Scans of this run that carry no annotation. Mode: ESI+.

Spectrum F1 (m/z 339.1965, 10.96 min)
339.196[999], 105.070[125], 188.106[54]

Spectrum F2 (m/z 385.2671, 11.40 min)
295.217[999], 385.266[327], 338.271[224], 191.155[44]

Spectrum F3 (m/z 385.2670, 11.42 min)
295.217[999], 385.267[328], 338.271[228], 191.153[42], 105.070[30]

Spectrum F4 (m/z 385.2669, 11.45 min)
295.217[999], 385.267[359], 338.271[229], 191.154[38]

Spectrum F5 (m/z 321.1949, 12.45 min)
252.113[999], 105.070[167], 309.183[150], 321.194[133], 236.118[52]

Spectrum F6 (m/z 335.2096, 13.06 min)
252.113[999], 323.199[153], 236.118[43]

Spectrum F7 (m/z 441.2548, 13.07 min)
105.070[999], 441.254[502], 116.071[135], 439.248[122], 79.054[40]

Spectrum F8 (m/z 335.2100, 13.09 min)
252.113[999], 323.199[141], 236.118[33]

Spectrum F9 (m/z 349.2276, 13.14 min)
105.070[999], 349.227[496], 252.113[107], 329.251[98], 79.054[50]

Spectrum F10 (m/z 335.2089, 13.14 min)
252.113[999], 323.199[140], 236.118[34]

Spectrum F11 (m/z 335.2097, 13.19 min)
252.113[999], 323.200[117], 236.118[34]

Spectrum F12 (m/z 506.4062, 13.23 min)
104.107[999], 506.405[417], 132.102[188]

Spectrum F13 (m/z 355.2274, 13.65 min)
355.228[999], 353.242[171], 253.116[144], 105.070[42]

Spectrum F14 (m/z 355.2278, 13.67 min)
355.228[999], 353.241[171], 253.117[161], 105.070[31]

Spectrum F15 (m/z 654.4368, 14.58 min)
130.086[999], 654.435[689], 197.080[315], 88.039[165], 121.101[49]

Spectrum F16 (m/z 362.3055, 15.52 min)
121.065[999], 362.305[479], 93.070[53]

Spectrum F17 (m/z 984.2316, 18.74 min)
86.096[999], 756.316[898], 297.108[575], 629.877[570], 425.167[522], 182.081[307]

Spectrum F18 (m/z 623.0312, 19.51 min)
301.227[999], 540.006[971], 393.971[551], 289.943[363], 331.955[353], 455.988[345]
351.959[256], 257.166[201], 373.965[134]

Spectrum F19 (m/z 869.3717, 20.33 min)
119.085[999], 869.370[625], 341.130[136], 263.083[117], 277.160[47]

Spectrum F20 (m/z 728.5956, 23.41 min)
196.097[999], 685.434[256], 728.593[136]

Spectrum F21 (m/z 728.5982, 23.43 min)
196.097[999], 685.433[147], 728.594[123], 197.100[100]

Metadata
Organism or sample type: Pseudoalteromonas
Instrument: impact II
Study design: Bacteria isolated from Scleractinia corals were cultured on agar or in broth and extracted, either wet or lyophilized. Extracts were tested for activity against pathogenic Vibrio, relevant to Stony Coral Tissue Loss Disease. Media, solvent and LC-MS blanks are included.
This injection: strain: DL2-2.2; medium: agar; extract: Wet
Study: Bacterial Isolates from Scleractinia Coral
